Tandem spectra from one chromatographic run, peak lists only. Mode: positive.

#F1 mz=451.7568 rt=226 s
{"ions": [[417.2435, 56], [288.2058, 34], [254.1595, 36], [230.0763, 78], [202.0828, 50], [201.1231, 33], [185.0560, 39], [184.0714, 26], [173.1295, 100], [120.0843, 49]]}

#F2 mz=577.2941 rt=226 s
{"ions": [[485.3029, 100], [468.2772, 71], [336.1344, 60], [255.1410, 76], [240.0963, 93], [231.0603, 53], [212.0989, 45], [205.0983, 64], [188.0682, 50], [104.0553, 60]]}

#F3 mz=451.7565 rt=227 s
{"ions": [[401.2279, 18], [373.2313, 11], [351.6966, 12], [254.1593, 24], [230.0758, 11], [229.1546, 10], [201.1225, 11], [184.0703, 11], [173.1297, 100], [120.0827, 12]]}

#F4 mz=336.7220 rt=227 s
{"ions": [[327.2135, 60], [300.2213, 21], [299.2172, 100], [282.1924, 21], [231.1582, 17], [214.1293, 27], [197.1021, 40], [169.1094, 42], [157.1097, 17], [155.0851, 21]]}

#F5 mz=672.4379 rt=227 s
{"ions": [[672.4377, 100], [655.4237, 8], [415.2318, 14], [408.1665, 9], [313.1495, 13], [251.1187, 15], [229.1519, 10], [217.0821, 9], [211.1444, 8], [120.0825, 13]]}

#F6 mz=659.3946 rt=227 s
{"ions": [[528.3077, 38], [416.2199, 41], [415.2147, 100], [387.2176, 45], [376.1872, 42], [302.1317, 55], [286.1753, 45], [268.1649, 61], [215.1374, 58], [197.1288, 55]]}

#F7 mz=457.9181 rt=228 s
{"ions": [[328.2258, 52], [233.1490, 100], [227.1742, 47], [215.1371, 52], [199.1812, 64], [187.1460, 34], [186.1236, 53], [166.0864, 35], [129.1023, 65], [120.0821, 42]]}

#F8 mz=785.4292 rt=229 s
{"ions": [[785.4288, 100], [783.4347, 13], [686.3577, 16], [415.2234, 7], [393.2230, 8], [318.1780, 9], [243.1311, 7], [201.1268, 8], [136.0785, 12], [129.1040, 11]]}

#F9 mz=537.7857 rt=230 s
{"ions": [[528.7739, 7], [331.2402, 11], [274.0979, 13], [263.1418, 9], [229.1159, 36], [215.1344, 9], [202.1247, 11], [201.1232, 100], [183.1145, 12], [86.1001, 9]]}

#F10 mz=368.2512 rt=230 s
{"ions": [[300.2168, 20], [186.1499, 20], [172.1320, 30], [158.1171, 95], [144.1009, 100], [127.0751, 23], [120.0867, 29], [116.1123, 79], [115.0875, 21], [83.0524, 40]]}

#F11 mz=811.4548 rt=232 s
{"ions": [[811.4544, 100], [681.3580, 19], [680.3567, 44], [567.2697, 16], [438.2322, 13], [351.1978, 19], [323.2070, 17], [253.1387, 10], [252.1326, 20], [155.0833, 25]]}

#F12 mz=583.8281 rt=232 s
{"ions": [[581.3227, 50], [390.2402, 37], [324.1438, 100], [296.1509, 38], [229.1552, 76], [228.1297, 32], [215.1372, 27], [189.1240, 63], [136.0787, 38], [86.0984, 28]]}

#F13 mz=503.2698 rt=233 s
{"ions": [[503.2702, 36], [451.2314, 41], [417.2440, 48], [397.2061, 63], [329.1455, 83], [288.2019, 49], [214.1177, 72], [201.1241, 100], [197.0928, 37], [169.0985, 41]]}

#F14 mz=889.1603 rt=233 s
{"ions": [[887.4113, 10], [885.4777, 16], [844.8814, 10], [844.6141, 11], [844.3781, 27], [844.1274, 57], [843.8738, 47], [843.6255, 100], [843.3771, 90], [843.1195, 42]]}

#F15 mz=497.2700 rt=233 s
{"ions": [[495.2185, 85], [475.2744, 31], [396.1534, 37], [294.1808, 100], [173.0902, 30], [147.1156, 50], [145.0988, 58], [136.0758, 42], [129.1064, 32], [120.0817, 81]]}

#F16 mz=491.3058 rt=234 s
{"ions": [[486.2536, 26], [468.3654, 48], [383.2754, 42], [284.1228, 100], [256.1300, 28], [215.1391, 28], [203.1390, 79], [155.0838, 22], [102.0572, 23], [86.0996, 34]]}

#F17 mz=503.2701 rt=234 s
{"ions": [[417.2440, 42], [397.2039, 68], [329.1451, 86], [288.2064, 37], [230.0761, 63], [214.1192, 54], [201.1247, 100], [197.0930, 66], [169.0975, 45], [86.0999, 33]]}

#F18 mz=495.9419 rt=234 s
{"ions": [[495.9414, 49], [397.1559, 27], [396.1482, 100], [294.1775, 26], [279.1650, 25], [215.1394, 24], [166.0882, 28], [145.0990, 23], [129.1027, 23], [120.0835, 41]]}

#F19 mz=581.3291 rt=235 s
{"ions": [[581.3284, 100], [497.3573, 25], [496.3582, 66], [486.2463, 24], [390.2382, 23], [284.1212, 36], [215.1380, 25], [203.1390, 44], [129.1056, 20], [86.0997, 20]]}

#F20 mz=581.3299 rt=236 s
{"ions": [[581.3310, 100], [579.7507, 27], [496.3596, 68], [486.2549, 27], [233.1512, 27], [229.1551, 19], [226.1204, 31], [203.1391, 33], [129.1024, 32], [86.1015, 35]]}

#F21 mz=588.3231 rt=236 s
{"ions": [[588.3244, 66], [573.3314, 48], [529.7778, 33], [460.2501, 31], [458.2558, 33], [261.1594, 75], [233.1647, 100], [229.1562, 41], [227.1749, 42], [120.0817, 50]]}

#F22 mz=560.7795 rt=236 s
{"ions": [[497.2316, 27], [398.1723, 39], [380.1450, 61], [263.1395, 27], [251.1012, 30], [242.1483, 21], [231.1678, 19], [223.1070, 100], [201.1238, 18], [132.1026, 17]]}

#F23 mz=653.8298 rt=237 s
{"ions": [[653.8287, 52], [591.0005, 18], [420.2275, 18], [357.2220, 17], [356.2134, 27], [348.1225, 64], [233.0974, 44], [229.1554, 37], [205.1016, 100], [157.0975, 40]]}

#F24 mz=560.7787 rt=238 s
{"ions": [[497.2335, 26], [493.2274, 23], [398.1663, 65], [381.1469, 19], [380.1446, 100], [287.1351, 25], [251.1031, 67], [231.1705, 26], [223.1080, 93], [132.1041, 19]]}

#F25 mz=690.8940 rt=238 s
{"ions": [[642.3657, 38], [641.3619, 100], [632.8522, 47], [627.3466, 62], [596.8333, 43], [532.8065, 39], [524.2815, 57], [325.1858, 37], [317.1767, 42], [189.1238, 55]]}

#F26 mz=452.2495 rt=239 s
{"ions": [[402.2115, 28], [343.1728, 19], [255.1440, 34], [238.1192, 31], [230.0793, 30], [229.1536, 100], [197.1298, 44], [173.1288, 94], [120.0830, 21], [86.1012, 26]]}

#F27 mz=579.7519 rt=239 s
{"ions": [[579.7534, 100], [576.8622, 54], [576.3576, 51], [523.7219, 15], [523.2029, 19], [318.1789, 15], [263.1399, 13], [223.1092, 19], [218.1528, 15], [147.1114, 13]]}

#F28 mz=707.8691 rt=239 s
{"ions": [[707.8681, 100], [640.3222, 58], [592.7866, 40], [583.7823, 47], [576.2997, 41], [416.2541, 56], [415.2530, 80], [413.2360, 78], [231.1714, 42], [120.0845, 28]]}

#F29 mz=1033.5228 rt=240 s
{"ions": [[1033.5223, 100], [904.4363, 6], [903.4208, 13], [902.4249, 13], [804.3583, 6], [803.3555, 11], [741.4194, 11], [629.3282, 17], [628.3246, 56], [398.1681, 15]]}

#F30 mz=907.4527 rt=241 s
{"ions": [[907.4527, 100], [864.4508, 24], [776.3566, 24], [759.3286, 29], [619.2665, 80], [490.2243, 37], [418.2300, 42], [343.1602, 85], [289.1851, 54], [230.0740, 25]]}

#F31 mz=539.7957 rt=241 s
{"ions": [[524.2789, 17], [453.2419, 24], [439.2316, 14], [438.2341, 23], [325.1792, 32], [325.1508, 43], [297.1551, 100], [212.1003, 23], [189.1223, 17], [173.1302, 39]]}

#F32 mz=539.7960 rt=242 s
{"ions": [[453.2420, 24], [438.2339, 26], [325.1876, 29], [325.1505, 47], [297.1569, 84], [263.1405, 46], [229.1543, 25], [212.1050, 33], [201.1241, 69], [173.1283, 100]]}

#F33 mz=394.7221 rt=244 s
{"ions": [[387.2223, 19], [302.1330, 100], [243.1308, 49], [201.0851, 22], [199.1807, 21], [197.1273, 30], [173.0910, 54], [132.1046, 41], [120.0816, 27], [86.1001, 49]]}

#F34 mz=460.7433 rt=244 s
{"ions": [[432.2659, 52], [431.2573, 92], [285.1942, 49], [279.1660, 70], [230.0773, 72], [185.1337, 66], [185.0574, 100], [184.0715, 59], [159.0938, 43], [120.0823, 51]]}

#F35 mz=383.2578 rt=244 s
{"ions": [[335.6598, 12], [318.2324, 18], [305.2141, 14], [304.7121, 17], [304.2096, 100], [200.2010, 12], [130.0663, 13], [121.1036, 13], [115.0773, 14], [83.0533, 14]]}

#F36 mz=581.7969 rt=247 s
{"ions": [[574.3547, 15], [347.2239, 19], [346.2061, 19], [275.1214, 23], [274.1176, 45], [247.1441, 39], [246.1238, 100], [229.1543, 27], [187.0864, 18], [130.0671, 14]]}

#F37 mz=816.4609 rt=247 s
{"ions": [[816.4600, 100], [727.4081, 22], [614.3323, 30], [596.3156, 20], [586.3324, 24], [501.2436, 20], [428.2474, 28], [315.1612, 19], [300.1651, 20], [297.1554, 26]]}

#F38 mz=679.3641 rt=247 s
{"ions": [[679.3615, 100], [677.8387, 29], [677.3467, 19], [676.3691, 15], [620.2663, 13], [566.2317, 17], [457.2726, 14], [413.1458, 14], [263.1361, 18], [229.1514, 29]]}

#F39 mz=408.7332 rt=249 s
{"ions": [[300.1679, 39], [297.1547, 16], [272.1742, 100], [255.1527, 42], [227.1537, 27], [201.0993, 19], [200.1446, 30], [159.0940, 79], [141.1044, 18], [86.0994, 50]]}

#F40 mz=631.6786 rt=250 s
{"ions": [[631.6790, 100], [629.3010, 12], [390.2530, 12], [301.1289, 11], [274.1132, 18], [263.1406, 12], [229.1560, 52], [228.1349, 12], [185.1639, 11], [147.1154, 13]]}

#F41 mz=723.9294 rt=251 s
{"ions": [[723.9311, 41], [510.3174, 19], [509.8170, 37], [430.2450, 12], [429.2302, 50], [425.7709, 22], [401.2356, 12], [317.1544, 9], [316.1492, 100], [229.1542, 81]]}

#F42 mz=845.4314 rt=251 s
{"ions": [[845.4296, 100], [843.8718, 24], [843.6200, 33], [843.3785, 22], [843.1190, 25], [842.9435, 16], [786.8940, 11], [705.2711, 11], [415.2522, 35], [404.1979, 17]]}

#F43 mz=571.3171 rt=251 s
{"ions": [[362.2081, 44], [293.1072, 22], [265.1517, 35], [263.1419, 23], [258.1426, 100], [245.1292, 43], [242.1872, 25], [229.1540, 41], [136.0790, 28], [86.0993, 26]]}

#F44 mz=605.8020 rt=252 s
{"ions": [[591.3483, 31], [429.2871, 25], [428.2798, 31], [313.1536, 21], [277.1157, 24], [263.1347, 40], [229.1178, 42], [215.1386, 22], [166.0880, 61], [120.0825, 100]]}

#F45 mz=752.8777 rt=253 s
{"ions": [[752.8686, 12], [750.3881, 17], [749.0254, 10], [638.8024, 17], [619.3604, 9], [589.2632, 13], [482.2984, 11], [415.2166, 13], [229.1530, 100], [219.1132, 9]]}

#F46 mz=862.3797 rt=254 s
{"ions": [[862.3760, 10], [860.8780, 100], [860.6273, 58], [860.4801, 3], [858.9426, 2], [858.4991, 2], [836.3369, 2], [769.0654, 2], [656.2277, 2], [229.1593, 2]]}

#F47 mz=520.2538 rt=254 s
{"ions": [[492.6751, 8], [357.1726, 9], [352.1861, 8], [263.1392, 100], [247.1102, 10], [230.1239, 12], [166.0830, 8], [159.0923, 8], [136.0736, 10], [120.0842, 27]]}

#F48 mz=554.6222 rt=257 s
{"ions": [[389.2178, 28], [343.1591, 9], [279.1695, 14], [277.1352, 17], [276.1323, 100], [259.1058, 16], [248.1389, 14], [230.0788, 16], [165.0999, 14], [120.0841, 27]]}

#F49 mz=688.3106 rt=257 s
{"ions": [[558.2144, 24], [557.2110, 26], [529.2216, 30], [371.1349, 33], [318.1849, 25], [301.1510, 36], [290.1317, 21], [240.0973, 39], [159.0932, 100], [104.0558, 23]]}

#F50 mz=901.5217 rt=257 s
{"ions": [[901.5225, 100], [771.4352, 19], [770.4303, 46], [657.3467, 24], [641.3839, 56], [529.3077, 21], [528.3026, 86], [500.3137, 23], [415.2144, 78], [314.1718, 17]]}

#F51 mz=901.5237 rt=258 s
{"ions": [[901.5217, 100], [771.4301, 15], [770.4269, 45], [642.3872, 12], [641.3830, 63], [528.3023, 67], [510.2879, 19], [500.3045, 13], [415.2180, 40], [302.1326, 12]]}

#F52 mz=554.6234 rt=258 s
{"ions": [[554.6302, 41], [522.2974, 32], [517.3069, 28], [343.1588, 34], [279.1692, 50], [276.1347, 44], [231.0808, 31], [230.0764, 100], [202.0821, 52], [120.0823, 47]]}

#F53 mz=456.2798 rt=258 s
{"ions": [[442.2615, 18], [370.2065, 38], [353.1779, 15], [352.1945, 16], [311.1706, 14], [257.1281, 18], [242.1506, 25], [229.1554, 100], [201.1215, 14], [173.1273, 43]]}

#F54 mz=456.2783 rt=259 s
{"ions": [[370.2131, 39], [314.2079, 21], [264.1516, 19], [257.1220, 22], [242.1477, 40], [230.1593, 19], [229.1573, 100], [201.1252, 42], [173.1294, 68], [120.0839, 17]]}

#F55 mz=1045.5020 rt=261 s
{"ions": [[818.3510, 34], [817.3597, 55], [786.3849, 32], [785.3815, 44], [654.3342, 16], [584.3023, 23], [583.3099, 75], [356.1596, 31], [355.1583, 100], [226.1182, 21]]}

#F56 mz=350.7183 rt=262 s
{"ions": [[259.0750, 12], [242.1481, 13], [229.1187, 32], [201.1247, 60], [201.0638, 17], [198.1282, 14], [160.0447, 100], [156.1017, 12], [114.0399, 30], [106.0687, 33]]}

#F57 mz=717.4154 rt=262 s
{"ions": [[649.2766, 22], [597.3703, 21], [571.3278, 89], [543.3325, 20], [472.2596, 32], [359.1714, 100], [358.2077, 28], [263.1367, 22], [246.0962, 25], [229.1539, 22]]}

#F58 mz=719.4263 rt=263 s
{"ions": [[719.4268, 62], [572.3245, 29], [571.3276, 83], [543.3282, 22], [472.2620, 46], [458.2365, 24], [440.2843, 21], [359.1731, 100], [246.0887, 44], [229.1531, 26]]}

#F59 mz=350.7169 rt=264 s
{"ions": [[343.1814, 23], [213.0645, 15], [201.1210, 22], [173.0731, 15], [160.0448, 100], [132.0805, 16], [130.0685, 14], [114.0378, 25], [106.0693, 33], [86.0995, 15]]}

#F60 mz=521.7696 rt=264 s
{"ions": [[513.2721, 15], [512.7661, 40], [418.2564, 15], [417.2615, 13], [358.2135, 19], [264.1447, 17], [263.1355, 100], [249.1238, 14], [245.1274, 16], [120.0814, 100]]}

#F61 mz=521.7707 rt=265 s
{"ions": [[512.7681, 21], [389.2720, 12], [279.1666, 29], [264.1401, 15], [263.1395, 100], [261.1628, 14], [245.1294, 31], [233.1681, 12], [217.1359, 31], [120.0830, 60]]}

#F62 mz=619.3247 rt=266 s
{"ions": [[540.0087, 32], [455.9825, 18], [424.2531, 14], [303.1531, 21], [302.1475, 100], [274.1222, 13], [235.1084, 23], [207.1124, 31], [159.0912, 26], [120.0795, 20]]}

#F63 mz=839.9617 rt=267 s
{"ions": [[839.9566, 100], [838.4103, 7], [837.4625, 8], [746.2524, 10], [725.3797, 10], [677.3402, 8], [440.2211, 10], [344.1815, 7], [263.1383, 7], [229.1552, 13]]}

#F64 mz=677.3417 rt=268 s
{"ions": [[677.3349, 100], [564.3107, 78], [448.2169, 44], [417.2484, 22], [350.1560, 22], [349.1498, 98], [331.1427, 47], [202.0844, 63], [174.0900, 37], [120.0828, 69]]}

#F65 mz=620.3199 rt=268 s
{"ions": [[620.3141, 32], [565.3115, 17], [564.3107, 32], [563.2477, 12], [503.2652, 21], [334.1742, 17], [235.1089, 53], [208.1141, 14], [207.1130, 100], [120.0852, 18]]}

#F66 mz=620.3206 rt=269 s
{"ions": [[620.3192, 23], [611.8317, 13], [564.3113, 32], [329.1424, 13], [236.1047, 14], [235.1080, 62], [229.1569, 15], [229.1158, 15], [207.1133, 100], [129.1068, 15]]}

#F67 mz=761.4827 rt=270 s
{"ions": [[761.4787, 100], [654.4064, 17], [626.4355, 15], [610.9015, 31], [513.3342, 18], [302.1733, 20], [229.1558, 27], [217.0779, 15], [215.1377, 42], [187.1456, 19]]}

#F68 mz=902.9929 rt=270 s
{"ions": [[902.9928, 100], [901.4653, 12], [896.7770, 10], [874.6479, 9], [796.9232, 10], [795.5068, 12], [588.3315, 28], [477.2684, 15], [312.1487, 9], [265.2090, 9]]}

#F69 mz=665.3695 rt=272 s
{"ions": [[591.3478, 37], [587.3400, 18], [488.2461, 13], [443.2502, 17], [442.2608, 19], [428.2880, 42], [334.1419, 15], [282.1799, 12], [201.1225, 34], [173.1296, 100]]}

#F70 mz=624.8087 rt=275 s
{"ions": [[623.0287, 16], [622.0297, 100], [501.2603, 4], [249.1084, 6], [248.1115, 6], [247.1118, 41], [214.1612, 8], [213.1591, 7], [185.1655, 21], [120.0830, 6]]}

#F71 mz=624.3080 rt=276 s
{"ions": [[624.2996, 5], [622.0295, 100], [487.2627, 7], [311.1424, 5], [261.1563, 8], [248.1151, 11], [247.1111, 58], [213.1559, 11], [187.1450, 8], [185.1683, 9]]}

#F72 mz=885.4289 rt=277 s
{"ions": [[885.4319, 100], [832.9080, 8], [832.4062, 19], [797.3926, 8], [796.8780, 9], [626.2783, 9], [434.1872, 9], [363.1513, 23], [349.1508, 10], [258.1051, 9]]}

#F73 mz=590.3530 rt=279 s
{"ions": [[442.2700, 100], [342.2013, 99], [341.2131, 69], [325.1827, 57], [280.1646, 38], [229.1164, 87], [228.1331, 48], [212.1052, 60], [201.1259, 50], [167.0796, 34]]}

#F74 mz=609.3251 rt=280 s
{"ions": [[609.3271, 100], [551.8045, 16], [507.6126, 13], [470.6639, 10], [394.2009, 9], [216.1028, 11], [201.1254, 12], [174.0397, 10], [136.0743, 21], [110.0776, 12]]}

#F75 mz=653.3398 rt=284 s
{"ions": [[571.3239, 84], [509.2708, 21], [472.2614, 66], [458.2403, 44], [443.2660, 57], [442.2663, 98], [440.2879, 31], [359.1741, 100], [297.1938, 22], [212.1040, 25]]}

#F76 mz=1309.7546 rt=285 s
{"ions": [[1309.7563, 100], [1279.2268, 7], [1116.3973, 6], [890.6827, 8], [868.5067, 8], [741.4612, 6], [740.4564, 15], [739.4260, 32], [623.3357, 6], [571.3452, 9]]}

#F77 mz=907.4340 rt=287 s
{"ions": [[907.4283, 100], [904.9516, 12], [862.8990, 11], [861.6360, 10], [808.2366, 10], [717.8632, 9], [627.5471, 13], [347.1535, 21], [307.1559, 9], [276.1187, 13]]}

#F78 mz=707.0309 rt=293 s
{"ions": [[374.2331, 10], [373.1844, 16], [345.1572, 14], [300.1836, 14], [274.1534, 10], [246.0924, 22], [243.1341, 32], [229.1550, 100], [197.1345, 11], [174.0855, 10]]}

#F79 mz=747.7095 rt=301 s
{"ions": [[747.7141, 100], [742.3660, 44], [626.8640, 22], [579.2554, 22], [435.1700, 35], [361.2754, 21], [333.1224, 37], [246.0942, 57], [120.0821, 26], [104.0593, 46]]}

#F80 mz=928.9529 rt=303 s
{"ions": [[928.9509, 100], [926.7936, 5], [926.4839, 15], [916.9821, 5], [833.0339, 6], [828.4338, 6], [786.4139, 6], [564.3217, 11], [417.2433, 7], [373.1866, 6]]}

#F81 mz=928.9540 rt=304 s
{"ions": [[928.9593, 100], [926.4988, 25], [926.3743, 18], [921.8569, 25], [835.8575, 19], [828.4540, 15], [790.8423, 20], [786.9135, 16], [710.9138, 15], [288.1994, 20]]}

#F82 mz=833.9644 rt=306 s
{"ions": [[833.9581, 100], [810.1759, 11], [779.3575, 16], [775.4866, 15], [662.3829, 26], [565.3310, 12], [563.3225, 17], [519.2202, 15], [450.2335, 52], [262.1169, 16]]}

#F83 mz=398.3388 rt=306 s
{"ions": [[398.3428, 100], [364.0996, 6], [298.9478, 4], [279.9129, 4], [239.1143, 4], [190.9591, 5], [179.1231, 5], [176.1479, 4], [157.1054, 6], [109.1018, 5]]}

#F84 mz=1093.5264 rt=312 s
{"ions": [[1093.5208, 100], [1090.5718, 11], [1088.4974, 8], [992.5260, 8], [920.9481, 8], [732.9836, 13], [634.8643, 9], [335.1440, 8], [263.0974, 8], [243.0830, 8]]}

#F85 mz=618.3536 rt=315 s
{"ions": [[614.8265, 47], [602.3662, 50], [553.9271, 48], [468.0652, 45], [406.8999, 45], [387.1524, 43], [231.1682, 70], [132.1047, 100], [97.0353, 44], [86.1014, 50]]}

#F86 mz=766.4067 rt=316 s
{"ions": [[764.4193, 34], [600.3316, 19], [599.3360, 33], [571.3424, 16], [487.2502, 27], [486.2495, 44], [466.2480, 15], [465.2483, 53], [300.1708, 100], [272.1724, 19]]}

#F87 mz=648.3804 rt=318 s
{"ions": [[646.1490, 91], [645.1522, 100], [640.3608, 12], [598.3394, 15], [527.2914, 12], [485.2633, 17], [469.1227, 17], [428.2456, 14], [411.0897, 23], [229.1549, 98]]}

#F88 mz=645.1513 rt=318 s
{"ions": [[645.1548, 100], [470.1266, 34], [469.1213, 76], [451.1116, 17], [449.1092, 17], [431.0990, 20], [412.0941, 19], [411.0963, 68], [407.1221, 26], [229.1534, 19]]}

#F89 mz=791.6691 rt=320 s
{"ions": [[789.2611, 9], [787.8176, 9], [742.5598, 11], [739.4068, 9], [607.5583, 17], [606.5506, 34], [605.5491, 100], [604.5347, 25], [603.5322, 15], [184.0740, 19]]}

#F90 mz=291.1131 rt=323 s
{"ions": [[225.0394, 7], [218.0626, 9], [213.0957, 10], [212.0930, 23], [211.0865, 100], [208.0559, 11], [197.0439, 66], [184.0967, 13], [183.0909, 40], [131.0488, 35]]}

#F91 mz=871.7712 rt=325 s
{"ions": [[871.7686, 100], [842.7359, 7], [504.2321, 10], [429.2334, 7], [374.1941, 8], [373.1903, 27], [345.1950, 14], [260.1070, 19], [203.0830, 10], [175.0891, 15]]}

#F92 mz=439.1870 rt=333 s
{"ions": [[383.1205, 8], [365.1129, 20], [348.1142, 10], [241.1392, 10], [207.0562, 11], [206.0437, 100], [188.0349, 56], [170.0220, 21], [120.0465, 15], [103.0566, 8]]}

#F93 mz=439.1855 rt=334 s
{"ions": [[383.1169, 29], [365.1261, 15], [231.0123, 10], [206.0435, 100], [200.9263, 9], [189.0416, 23], [188.0346, 80], [170.0253, 18], [132.0480, 22], [120.0464, 34]]}

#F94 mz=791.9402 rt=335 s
{"ions": [[790.4248, 10], [760.4478, 8], [725.8929, 13], [607.5523, 12], [606.5537, 47], [605.5475, 100], [604.5375, 9], [603.5330, 29], [419.2286, 12], [277.1552, 10]]}

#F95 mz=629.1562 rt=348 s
{"ions": [[629.1567, 21], [612.1497, 3], [611.1413, 8], [495.1281, 5], [454.1286, 22], [453.1218, 100], [436.1215, 4], [435.1168, 16], [431.1269, 10], [197.0407, 6]]}

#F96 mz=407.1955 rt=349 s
{"ions": [[333.1252, 19], [247.1333, 8], [190.0509, 100], [180.1082, 9], [172.0400, 60], [170.9033, 8], [108.0869, 10], [105.0375, 8], [90.9474, 9], [82.0693, 9]]}

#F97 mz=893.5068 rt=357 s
{"ions": [[850.7664, 7], [850.1407, 10], [765.7578, 8], [758.9036, 7], [698.4106, 8], [635.3501, 8], [622.3284, 9], [480.3051, 7], [230.1589, 11], [229.1548, 100]]}

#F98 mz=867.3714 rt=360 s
{"ions": [[865.7917, 9], [743.1409, 12], [633.3439, 9], [605.5524, 16], [604.5388, 10], [578.8472, 11], [455.1838, 17], [454.2322, 10], [454.1721, 44], [453.1677, 100]]}

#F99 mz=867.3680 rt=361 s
{"ions": [[786.4620, 7], [610.3554, 7], [605.5431, 15], [603.5297, 6], [512.1047, 6], [454.1741, 30], [453.1647, 100], [437.1842, 9], [406.1743, 7], [136.0766, 7]]}

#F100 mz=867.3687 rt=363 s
{"ions": [[604.5647, 2], [603.5305, 4], [455.1740, 15], [454.1682, 22], [453.1653, 100], [437.1866, 6], [406.1292, 2], [184.0741, 2], [121.0828, 2], [119.0887, 2]]}

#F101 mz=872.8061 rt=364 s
{"ions": [[834.4297, 20], [790.1055, 28], [462.3404, 19], [457.2042, 34], [456.1667, 32], [455.1703, 91], [454.1683, 100], [453.1668, 33], [438.1911, 19], [437.1917, 39]]}

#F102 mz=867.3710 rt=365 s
{"ions": [[865.4557, 1], [482.7648, 1], [457.1851, 1], [456.1653, 1], [455.1622, 6], [454.1734, 22], [453.1631, 100], [439.2035, 2], [437.1891, 10], [277.1571, 2]]}

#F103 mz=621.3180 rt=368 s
{"ions": [[619.2633, 19], [606.7988, 18], [562.2550, 28], [362.2762, 23], [361.2720, 100], [283.0166, 39], [277.1542, 27], [249.1551, 28], [240.1724, 27], [136.0771, 63]]}

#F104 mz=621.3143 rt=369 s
{"ions": [[563.2730, 8], [562.2683, 15], [362.2756, 40], [361.2713, 100], [277.1522, 21], [250.1610, 14], [249.1607, 22], [240.1708, 8], [203.1792, 10], [136.0754, 31]]}

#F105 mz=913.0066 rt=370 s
{"ions": [[847.9631, 29], [847.4714, 32], [846.9573, 27], [760.4274, 34], [725.8939, 39], [518.2983, 31], [487.3121, 29], [374.2242, 59], [261.1428, 100], [243.1337, 80]]}

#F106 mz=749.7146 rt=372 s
{"ions": [[749.7096, 25], [606.5532, 32], [605.5467, 52], [437.1889, 24], [361.2754, 25], [348.1939, 35], [277.1520, 57], [249.1599, 100], [184.0723, 43], [136.0769, 33]]}

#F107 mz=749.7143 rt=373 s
{"ions": [[746.5934, 37], [606.5510, 31], [605.5482, 60], [361.2743, 56], [337.1011, 46], [277.1536, 97], [250.1606, 28], [249.1616, 100], [184.0739, 89], [136.0770, 70]]}

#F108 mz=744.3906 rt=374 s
{"ions": [[742.5714, 25], [606.5569, 29], [605.5510, 56], [425.1746, 14], [385.2730, 12], [297.1243, 13], [277.1492, 18], [249.1586, 33], [184.0749, 100], [172.0731, 15]]}

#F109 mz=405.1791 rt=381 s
{"ions": [[405.1764, 9], [337.1129, 9], [331.1228, 14], [190.0484, 100], [182.1200, 9], [178.0818, 9], [172.0394, 50], [125.0931, 8], [105.0352, 19], [97.0663, 10]]}

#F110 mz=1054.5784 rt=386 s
{"ions": [[1054.5774, 11], [952.2032, 7], [676.1652, 8], [544.3392, 7], [471.2494, 9], [359.1716, 27], [358.1714, 100], [267.1209, 11], [217.1193, 8], [104.1130, 11]]}

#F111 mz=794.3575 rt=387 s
{"ions": [[794.3564, 100], [735.3396, 19], [607.5561, 25], [606.5562, 89], [605.5482, 88], [473.1966, 17], [341.3046, 15], [292.2039, 18], [216.9313, 12], [184.0727, 84]]}

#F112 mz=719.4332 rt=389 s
{"ions": [[717.3120, 6], [468.3252, 8], [467.3168, 11], [356.2933, 10], [339.2620, 10], [260.1123, 5], [200.1052, 20], [188.1503, 6], [185.0757, 6], [184.0736, 100]]}

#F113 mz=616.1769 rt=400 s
{"ions": [[616.1718, 100], [614.1768, 11], [558.1608, 26], [557.1639, 49], [544.7983, 10], [437.1979, 10], [339.2887, 12], [282.2794, 35], [184.0733, 13], [167.0363, 9]]}

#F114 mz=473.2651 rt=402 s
{"ions": [[434.2256, 9], [433.2322, 100], [416.2089, 6], [415.2235, 26], [365.1185, 5], [313.2660, 16], [270.0986, 8], [251.0909, 6], [195.0997, 5], [155.1171, 7]]}

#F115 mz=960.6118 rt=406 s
{"ions": [[584.3047, 2], [544.3356, 7], [523.3772, 2], [522.3524, 3], [481.3081, 4], [480.3052, 29], [462.2928, 4], [340.2916, 11], [339.2877, 100], [184.0718, 3]]}

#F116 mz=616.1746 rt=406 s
{"ions": [[616.1761, 100], [614.3518, 4], [614.1821, 5], [558.1594, 7], [557.1636, 15], [475.2065, 5], [315.0516, 4], [295.1413, 5], [184.0733, 6], [86.0136, 4]]}

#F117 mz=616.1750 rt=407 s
{"ions": [[616.1740, 100], [558.1649, 22], [557.2693, 6], [557.1638, 33], [555.1870, 8], [385.9975, 5], [306.1565, 6], [202.1136, 6], [186.0777, 6], [149.1367, 6]]}

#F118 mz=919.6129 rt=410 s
{"ions": [[483.3662, 18], [482.3572, 70], [481.3060, 27], [480.3089, 92], [462.2956, 41], [440.3131, 100], [397.2654, 32], [340.2944, 33], [339.2894, 83], [184.0691, 17]]}

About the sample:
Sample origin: Homo sapiens
Acquired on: maXis
Run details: extract: ethyl acetate and methanol; method: Bruker maXis Impact II, C18 reversed-phase LC-MS/MS; clinical group: cystic fibrosis; material: sputum
Data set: Longitudinal CF Sputum Samples
